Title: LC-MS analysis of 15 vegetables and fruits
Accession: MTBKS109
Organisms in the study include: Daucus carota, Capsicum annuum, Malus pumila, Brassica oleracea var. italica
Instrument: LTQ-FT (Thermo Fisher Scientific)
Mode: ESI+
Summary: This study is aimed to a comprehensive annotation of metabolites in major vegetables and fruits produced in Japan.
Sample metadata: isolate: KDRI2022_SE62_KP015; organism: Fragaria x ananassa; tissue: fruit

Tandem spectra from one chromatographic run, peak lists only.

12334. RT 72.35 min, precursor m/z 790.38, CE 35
[300.50, 50]  [385.35, 32]  [388.00, 63]  [404.87, 48]  [409.31, 19]  [432.32, 22]
[485.34, 31]  [545.21, 59]  [583.86, 22]  [603.27, 31]  [650.62, 82]  [665.01, 32]
[712.39, 29]  [717.56, 33]  [727.04, 61]  [730.51, 45]  [731.59, 76]  [747.37, 36]
[754.68, 100]  [769.63, 83]  [773.37, 77]

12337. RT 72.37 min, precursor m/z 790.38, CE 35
[223.29, 52]  [290.18, 51]  [300.18, 62]  [308.64, 13]  [317.22, 36]  [387.10, 77]
[395.26, 53]  [403.97, 100]  [426.94, 26]  [431.05, 29]  [509.54, 29]  [512.73, 53]
[514.55, 45]  [515.17, 22]  [529.80, 24]  [542.33, 10]  [544.19, 88]  [571.54, 24]
[591.14, 19]  [639.53, 32]  [682.28, 10]  [692.23, 59]  [704.19, 22]  [730.48, 67]
[747.29, 13]  [755.39, 44]  [771.94, 45]

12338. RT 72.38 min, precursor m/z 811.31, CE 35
[251.28, 16]  [255.02, 76]  [353.15, 10]  [419.49, 68]  [425.36, 72]  [516.71, 36]
[530.32, 17]  [537.36, 11]  [553.09, 10]  [563.68, 36]  [579.44, 15]  [581.92, 11]
[616.45, 12]  [626.15, 100]  [722.11, 23]  [736.34, 9]  [757.16, 49]  [767.14, 25]
[768.13, 40]  [775.33, 22]  [792.20, 100]

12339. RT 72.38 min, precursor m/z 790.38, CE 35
[258.47, 40]  [313.02, 10]  [321.22, 11]  [326.99, 7]  [401.06, 15]  [404.30, 11]
[437.52, 43]  [505.36, 20]  [529.69, 9]  [551.37, 21]  [623.65, 27]  [661.24, 8]
[661.98, 32]  [670.60, 6]  [672.52, 20]  [689.47, 9]  [698.82, 21]  [705.51, 13]
[710.48, 17]  [731.02, 14]  [732.13, 23]  [735.41, 11]  [747.62, 21]  [748.76, 12]
[753.35, 8]  [754.75, 6]  [755.53, 12]  [767.67, 100]  [773.19, 40]

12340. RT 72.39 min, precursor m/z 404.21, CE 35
[154.85, 2]  [267.95, 1]  [342.37, 1]  [347.84, 1]  [364.05, 1]  [370.48, 1]
[386.62, 2]  [387.40, 16]  [388.17, 100]

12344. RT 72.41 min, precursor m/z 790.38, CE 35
[256.10, 7]  [343.24, 23]  [384.23, 19]  [387.19, 8]  [401.14, 16]  [402.21, 6]
[403.95, 9]  [413.66, 15]  [440.90, 6]  [466.18, 9]  [489.38, 12]  [509.19, 16]
[510.72, 27]  [525.46, 19]  [528.28, 9]  [577.08, 7]  [591.18, 27]  [599.94, 19]
[610.74, 7]  [641.28, 24]  [669.25, 55]  [686.56, 36]  [702.20, 25]  [727.63, 23]
[731.45, 17]  [753.98, 75]  [757.57, 36]  [772.45, 100]

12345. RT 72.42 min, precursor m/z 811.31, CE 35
[301.36, 28]  [311.04, 30]  [384.46, 11]  [407.13, 10]  [425.46, 85]  [465.57, 48]
[472.74, 14]  [488.54, 65]  [525.15, 35]  [594.53, 35]  [655.96, 60]  [687.11, 24]
[735.68, 37]  [736.39, 38]  [747.07, 44]  [753.05, 11]  [764.43, 17]  [766.61, 31]
[775.22, 12]  [781.66, 24]  [792.29, 83]  [793.29, 100]

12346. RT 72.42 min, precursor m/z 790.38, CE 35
[281.29, 27]  [289.18, 29]  [293.11, 15]  [323.46, 4]  [341.13, 15]  [344.15, 12]
[387.15, 22]  [388.29, 15]  [399.96, 10]  [404.12, 16]  [413.66, 22]  [423.46, 19]
[458.96, 16]  [480.06, 8]  [492.97, 12]  [500.36, 12]  [501.36, 47]  [508.83, 10]
[575.72, 34]  [645.25, 18]  [658.20, 19]  [671.03, 25]  [693.44, 11]  [717.41, 27]
[730.40, 14]  [732.77, 14]  [735.63, 37]  [745.30, 8]  [748.25, 13]  [753.38, 11]
[755.46, 10]  [760.52, 100]  [773.16, 32]

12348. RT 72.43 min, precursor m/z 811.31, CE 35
[278.29, 21]  [345.91, 78]  [385.28, 57]  [391.14, 26]  [399.46, 50]  [407.14, 24]
[423.62, 51]  [425.34, 68]  [426.10, 16]  [429.09, 62]  [435.35, 20]  [461.33, 86]
[505.43, 31]  [506.48, 43]  [525.68, 34]  [530.88, 24]  [567.49, 94]  [605.40, 53]
[623.25, 91]  [625.54, 18]  [686.04, 62]  [690.13, 33]  [693.43, 100]  [712.44, 48]
[742.21, 98]  [752.30, 87]  [753.34, 23]  [754.86, 59]  [766.36, 56]  [781.01, 26]
[793.64, 76]

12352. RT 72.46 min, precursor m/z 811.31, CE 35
[295.19, 42]  [300.24, 43]  [325.36, 11]  [357.10, 30]  [365.20, 100]  [426.17, 59]
[457.20, 21]  [468.45, 13]  [507.63, 37]  [531.10, 24]  [543.23, 40]  [564.62, 24]
[621.49, 33]  [623.50, 28]  [661.91, 16]  [690.47, 10]  [704.93, 11]  [752.17, 62]
[767.21, 74]  [769.31, 43]  [774.67, 36]  [775.88, 23]  [793.40, 56]  [794.69, 14]

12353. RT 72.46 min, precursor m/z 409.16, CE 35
[132.88, 2]  [146.97, 1]  [181.08, 2]  [191.18, 2]  [194.73, 1]  [207.09, 1]
[217.20, 1]  [229.04, 4]  [237.33, 2]  [271.24, 2]  [274.07, 1]  [277.40, 2]
[280.02, 1]  [286.24, 3]  [289.16, 100]  [293.37, 2]  [303.16, 1]  [310.51, 2]
[311.13, 2]  [314.88, 1]  [348.30, 2]  [349.50, 5]  [350.84, 5]  [352.86, 2]
[363.27, 2]  [364.22, 2]  [372.24, 3]  [373.34, 2]  [377.29, 1]  [379.27, 14]
[380.47, 1]  [390.38, 53]  [391.39, 23]  [400.20, 2]  [403.37, 1]  [409.22, 1]

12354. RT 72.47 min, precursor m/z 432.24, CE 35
[126.93, 2]  [263.10, 3]  [265.13, 2]  [267.11, 5]  [281.10, 12]  [369.27, 6]
[387.18, 100]  [413.69, 1]  [414.35, 2]

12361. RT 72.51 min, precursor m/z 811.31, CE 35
[399.19, 21]  [425.20, 27]  [555.64, 13]  [606.23, 9]  [637.73, 57]  [639.75, 37]
[667.29, 30]  [676.71, 11]  [681.53, 14]  [713.94, 26]  [716.25, 36]  [752.91, 15]
[758.07, 20]  [793.98, 100]

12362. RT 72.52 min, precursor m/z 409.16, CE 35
[168.93, 1]  [179.23, 2]  [193.20, 2]  [194.89, 3]  [199.06, 3]  [216.99, 3]
[229.07, 1]  [240.10, 1]  [249.85, 2]  [257.83, 1]  [266.44, 2]  [268.02, 2]
[271.17, 2]  [277.09, 2]  [289.09, 100]  [296.06, 2]  [299.22, 4]  [318.11, 2]
[319.32, 2]  [323.09, 1]  [332.60, 2]  [346.28, 2]  [348.28, 4]  [349.07, 11]
[351.35, 6]  [362.01, 2]  [363.22, 3]  [364.48, 1]  [365.52, 2]  [368.05, 2]
[376.60, 2]  [379.32, 17]  [385.82, 3]  [390.34, 59]  [391.38, 43]  [399.87, 3]

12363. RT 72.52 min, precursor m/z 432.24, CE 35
[263.05, 3]  [265.13, 1]  [267.06, 5]  [281.02, 11]  [369.31, 6]  [387.11, 100]
[413.41, 2]  [414.59, 2]

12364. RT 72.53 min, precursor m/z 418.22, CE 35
[263.10, 3]  [265.18, 1]  [267.07, 4]  [281.06, 8]  [369.14, 6]  [387.10, 100]

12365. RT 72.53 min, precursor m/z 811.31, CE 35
[351.81, 15]  [359.59, 9]  [402.93, 42]  [430.88, 10]  [437.33, 17]  [512.50, 50]
[565.57, 42]  [567.26, 17]  [615.44, 41]  [628.60, 28]  [708.01, 34]  [751.13, 47]
[771.59, 43]  [777.49, 26]  [786.59, 100]  [794.73, 63]  [795.86, 47]

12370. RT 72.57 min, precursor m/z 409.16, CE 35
[139.30, 2]  [151.01, 1]  [181.16, 2]  [216.83, 1]  [221.43, 1]  [229.25, 1]
[245.10, 2]  [267.12, 1]  [276.66, 3]  [287.32, 5]  [289.10, 100]  [290.21, 6]
[293.18, 1]  [295.09, 2]  [296.17, 2]  [307.02, 2]  [323.19, 2]  [327.64, 2]
[330.28, 4]  [332.67, 2]  [337.42, 2]  [339.20, 3]  [345.34, 1]  [347.65, 2]
[349.25, 6]  [351.19, 3]  [352.58, 2]  [353.81, 2]  [363.22, 6]  [365.55, 2]
[367.93, 6]  [372.26, 5]  [373.20, 3]  [379.25, 14]  [390.48, 48]  [391.41, 25]

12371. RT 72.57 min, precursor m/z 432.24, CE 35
[126.98, 1]  [263.09, 3]  [265.20, 1]  [267.10, 3]  [281.07, 11]  [369.23, 7]
[387.10, 100]  [413.90, 2]

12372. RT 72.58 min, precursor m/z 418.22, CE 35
[262.96, 2]  [267.00, 3]  [281.13, 7]  [369.14, 6]  [387.08, 100]  [400.26, 1]

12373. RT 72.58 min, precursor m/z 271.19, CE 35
[76.79, 2]  [96.95, 7]  [100.79, 1]  [109.03, 2]  [110.95, 3]  [122.96, 2]
[125.00, 1]  [126.98, 1]  [128.93, 4]  [131.73, 1]  [142.91, 5]  [146.87, 2]
[154.87, 3]  [157.04, 2]  [158.41, 1]  [165.00, 2]  [171.08, 6]  [182.95, 2]
[189.02, 1]  [193.08, 6]  [206.89, 5]  [211.15, 6]  [213.09, 3]  [215.24, 2]
[223.11, 2]  [225.22, 8]  [229.24, 1]  [229.95, 3]  [234.47, 1]  [235.23, 6]
[236.43, 1]  [239.17, 2]  [240.11, 2]  [243.05, 5]  [253.19, 100]  [271.01, 2]

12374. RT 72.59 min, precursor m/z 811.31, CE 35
[290.03, 51]  [337.18, 61]  [361.44, 16]  [408.49, 41]  [425.16, 55]  [427.22, 19]
[429.42, 29]  [521.38, 33]  [594.75, 11]  [635.32, 75]  [679.47, 41]  [714.43, 39]
[720.91, 99]  [725.20, 35]  [725.83, 52]  [746.42, 14]  [756.51, 77]  [768.97, 50]
[769.73, 29]  [772.56, 97]  [777.12, 99]  [782.32, 100]  [783.61, 35]  [795.03, 64]

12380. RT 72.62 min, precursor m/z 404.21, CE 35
[281.15, 1]  [369.13, 2]  [387.03, 100]

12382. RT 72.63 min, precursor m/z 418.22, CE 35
[126.84, 2]  [263.05, 2]  [267.09, 5]  [281.05, 7]  [369.24, 5]  [387.09, 100]
[399.37, 1]

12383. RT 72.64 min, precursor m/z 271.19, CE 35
[76.85, 1]  [94.97, 2]  [96.88, 2]  [123.08, 3]  [126.96, 3]  [128.92, 3]
[137.03, 1]  [140.89, 3]  [143.13, 2]  [147.00, 2]  [151.06, 1]  [157.05, 2]
[161.09, 2]  [164.99, 1]  [169.09, 1]  [173.14, 1]  [175.07, 1]  [178.78, 1]
[183.13, 2]  [193.12, 5]  [195.27, 2]  [207.05, 2]  [211.00, 2]  [213.05, 2]
[215.00, 2]  [217.03, 3]  [225.12, 4]  [229.33, 2]  [235.07, 6]  [240.98, 3]
[243.09, 4]  [252.27, 2]  [253.18, 100]  [257.59, 2]  [271.17, 5]

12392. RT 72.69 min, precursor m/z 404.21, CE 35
[281.12, 2]  [341.18, 2]  [355.24, 2]  [369.01, 1]  [387.02, 100]

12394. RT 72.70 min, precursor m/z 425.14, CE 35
[181.16, 12]  [211.00, 5]  [234.24, 9]  [237.24, 7]  [239.48, 11]  [253.21, 9]
[267.18, 13]  [277.31, 11]  [281.26, 15]  [291.12, 26]  [293.00, 8]  [295.15, 5]
[304.40, 10]  [305.40, 11]  [307.28, 11]  [309.23, 17]  [322.79, 12]  [324.34, 10]
[327.43, 6]  [337.32, 7]  [346.47, 7]  [347.26, 9]  [349.33, 7]  [350.12, 6]
[351.23, 20]  [365.03, 19]  [365.65, 9]  [367.31, 52]  [369.25, 8]  [379.28, 16]
[384.37, 5]  [389.50, 7]  [396.30, 6]  [406.02, 59]  [407.09, 100]  [407.78, 10]

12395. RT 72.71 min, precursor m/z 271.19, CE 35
[71.08, 2]  [76.74, 3]  [94.87, 3]  [96.83, 2]  [111.06, 2]  [126.99, 5]
[129.10, 2]  [130.93, 2]  [142.92, 8]  [147.13, 2]  [152.88, 3]  [154.91, 4]
[156.96, 8]  [161.07, 4]  [164.97, 6]  [170.81, 2]  [173.02, 1]  [174.95, 1]
[177.07, 1]  [179.09, 4]  [193.07, 6]  [195.02, 2]  [196.56, 1]  [206.92, 8]
[211.11, 2]  [212.92, 3]  [213.97, 2]  [217.09, 2]  [225.20, 4]  [228.03, 2]
[229.28, 2]  [234.95, 11]  [242.96, 2]  [253.16, 100]  [261.89, 4]  [271.23, 2]

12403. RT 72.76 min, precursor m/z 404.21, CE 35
[266.97, 1]  [281.10, 2]  [329.34, 1]  [341.19, 4]  [355.31, 3]  [369.30, 4]
[386.45, 12]  [387.10, 100]

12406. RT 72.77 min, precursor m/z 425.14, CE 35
[152.14, 9]  [168.86, 9]  [177.09, 11]  [179.00, 8]  [197.12, 11]  [201.02, 10]
[219.17, 18]  [222.00, 8]  [223.08, 15]  [251.13, 11]  [261.13, 12]  [267.24, 24]
[271.94, 9]  [281.38, 11]  [289.09, 8]  [295.19, 13]  [303.92, 12]  [304.55, 19]
[305.28, 9]  [309.29, 19]  [311.28, 29]  [323.24, 22]  [327.26, 13]  [331.31, 8]
[346.20, 11]  [351.18, 18]  [365.30, 11]  [367.36, 18]  [374.16, 20]  [379.35, 11]
[383.66, 8]  [389.23, 13]  [396.24, 11]  [406.36, 45]  [407.33, 100]  [408.08, 10]

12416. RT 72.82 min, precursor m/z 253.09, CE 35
[77.80, 2]  [102.80, 5]  [103.67, 4]  [109.08, 3]  [127.00, 11]  [128.94, 14]
[130.01, 8]  [141.46, 3]  [150.89, 100]  [152.00, 95]  [152.91, 8]  [161.98, 3]
[163.14, 2]  [166.98, 6]  [167.91, 5]  [172.22, 7]  [175.04, 2]  [175.93, 2]
[179.35, 2]  [180.07, 4]  [183.98, 3]  [186.20, 3]  [200.00, 6]  [205.92, 13]
[208.17, 8]  [210.03, 5]  [211.09, 4]  [212.27, 2]  [217.91, 6]  [225.02, 6]
[226.05, 25]  [236.11, 44]  [237.17, 3]  [239.14, 37]  [251.00, 2]  [253.13, 36]

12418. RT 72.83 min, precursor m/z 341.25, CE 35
[247.20, 1]  [307.31, 4]  [325.22, 100]

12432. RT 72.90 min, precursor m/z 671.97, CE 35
[192.21, 18]  [223.10, 18]  [265.21, 25]  [277.13, 41]  [284.17, 19]  [320.81, 18]
[341.28, 41]  [367.42, 42]  [383.28, 84]  [389.42, 17]  [394.96, 38]  [414.56, 27]
[419.17, 21]  [423.39, 40]  [444.23, 42]  [463.67, 46]  [485.34, 15]  [489.16, 36]
[499.47, 46]  [525.11, 20]  [527.21, 27]  [539.03, 53]  [541.11, 43]  [545.90, 18]
[551.28, 34]  [560.05, 18]  [567.04, 23]  [592.48, 71]  [597.28, 100]  [611.58, 28]
[623.09, 27]  [628.56, 17]  [639.27, 26]  [649.17, 38]  [653.32, 88]  [654.00, 33]

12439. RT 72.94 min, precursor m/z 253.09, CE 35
[77.95, 3]  [103.09, 3]  [104.01, 1]  [107.93, 1]  [128.31, 6]  [128.96, 9]
[129.84, 9]  [131.73, 1]  [136.07, 2]  [145.92, 3]  [147.94, 3]  [150.94, 82]
[151.91, 100]  [153.00, 7]  [155.02, 2]  [163.93, 1]  [165.95, 1]  [167.05, 3]
[168.12, 2]  [169.36, 3]  [170.15, 1]  [179.73, 6]  [182.26, 2]  [185.94, 3]
[191.08, 5]  [198.15, 3]  [210.31, 1]  [225.00, 3]  [226.16, 9]  [227.11, 3]
[236.08, 6]  [236.96, 4]  [238.09, 3]  [238.99, 20]  [240.11, 1]  [253.11, 36]

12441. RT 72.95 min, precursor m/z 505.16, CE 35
[180.04, 14]  [208.65, 15]  [231.13, 14]  [232.27, 20]  [238.96, 11]  [245.04, 11]
[253.18, 42]  [257.21, 20]  [283.01, 13]  [297.42, 20]  [310.18, 14]  [332.65, 21]
[345.50, 18]  [357.32, 11]  [361.52, 12]  [368.17, 23]  [371.16, 49]  [384.88, 13]
[401.24, 22]  [411.34, 15]  [433.62, 18]  [437.91, 30]  [439.25, 45]  [440.76, 34]
[447.15, 49]  [463.11, 40]  [466.89, 18]  [468.66, 25]  [470.26, 45]  [471.41, 18]
[473.07, 16]  [481.65, 23]  [484.23, 20]  [486.71, 53]  [487.41, 100]  [490.41, 12]

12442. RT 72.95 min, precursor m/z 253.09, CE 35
[102.84, 3]  [103.68, 3]  [104.63, 2]  [108.97, 3]  [120.89, 4]  [124.76, 2]
[129.01, 2]  [130.06, 20]  [130.81, 4]  [150.88, 24]  [151.90, 93]  [153.00, 100]
[153.96, 5]  [157.13, 3]  [167.03, 4]  [171.06, 13]  [179.91, 2]  [180.92, 6]
[183.67, 7]  [185.23, 2]  [190.93, 2]  [195.14, 6]  [196.14, 2]  [197.93, 4]
[199.09, 6]  [207.18, 5]  [208.77, 4]  [211.19, 2]  [213.03, 3]  [219.10, 3]
[225.24, 4]  [227.12, 15]  [237.10, 32]  [238.02, 3]  [240.00, 34]  [246.29, 2]

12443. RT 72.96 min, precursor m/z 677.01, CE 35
[195.08, 17]  [196.97, 19]  [237.26, 13]  [259.23, 13]  [269.06, 13]  [287.51, 15]
[303.87, 14]  [310.05, 17]  [339.25, 33]  [351.90, 15]  [354.31, 16]  [361.31, 30]
[367.36, 35]  [400.16, 21]  [406.42, 33]  [443.22, 22]  [459.91, 24]  [483.64, 20]
[503.67, 14]  [545.42, 13]  [548.57, 12]  [560.70, 20]  [563.17, 18]  [577.24, 12]
[579.93, 33]  [587.64, 16]  [615.54, 19]  [617.02, 49]  [618.27, 25]  [619.43, 14]
[630.33, 55]  [631.06, 19]  [633.22, 29]  [641.30, 15]  [645.07, 26]  [659.17, 100]

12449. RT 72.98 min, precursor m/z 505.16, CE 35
[184.13, 24]  [187.06, 13]  [238.83, 11]  [253.03, 94]  [255.19, 15]  [271.11, 21]
[283.20, 27]  [293.29, 16]  [311.23, 7]  [325.18, 17]  [339.33, 25]  [360.43, 9]
[361.40, 17]  [371.04, 14]  [373.12, 26]  [379.40, 8]  [400.98, 15]  [405.39, 25]
[406.41, 13]  [407.29, 10]  [417.29, 14]  [420.79, 11]  [422.22, 12]  [426.40, 12]
[431.23, 23]  [445.39, 61]  [446.36, 38]  [447.19, 19]  [451.07, 8]  [456.19, 12]
[469.08, 18]  [472.31, 38]  [486.17, 41]  [487.35, 100]  [495.82, 24]  [497.02, 24]

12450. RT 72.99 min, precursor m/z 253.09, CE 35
[77.89, 2]  [94.03, 3]  [102.99, 3]  [104.13, 4]  [108.08, 3]  [126.91, 3]
[128.96, 10]  [130.06, 20]  [131.03, 14]  [141.92, 4]  [149.08, 2]  [151.09, 42]
[152.00, 74]  [152.95, 100]  [155.78, 3]  [166.88, 6]  [169.01, 7]  [170.90, 5]
[172.26, 4]  [179.19, 3]  [181.19, 9]  [187.21, 3]  [195.02, 3]  [196.79, 4]
[198.23, 3]  [199.14, 6]  [208.37, 5]  [209.21, 3]  [212.03, 3]  [219.05, 8]
[227.17, 14]  [236.99, 16]  [238.18, 2]  [239.34, 10]  [240.17, 41]  [241.03, 4]

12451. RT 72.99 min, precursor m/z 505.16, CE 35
[173.29, 31]  [190.00, 13]  [196.74, 24]  [218.20, 10]  [219.21, 26]  [233.26, 22]
[233.99, 14]  [237.34, 45]  [253.12, 85]  [254.17, 100]  [265.34, 13]  [277.07, 21]
[285.25, 10]  [294.09, 10]  [297.39, 16]  [299.45, 17]  [311.23, 11]  [313.33, 47]
[340.17, 15]  [366.19, 11]  [379.31, 20]  [389.21, 26]  [405.33, 21]  [417.38, 12]
[422.33, 11]  [425.48, 11]  [432.15, 15]  [434.79, 33]  [443.53, 15]  [445.30, 25]
[447.38, 17]  [450.21, 14]  [459.54, 11]  [466.37, 35]  [487.44, 92]  [488.72, 22]
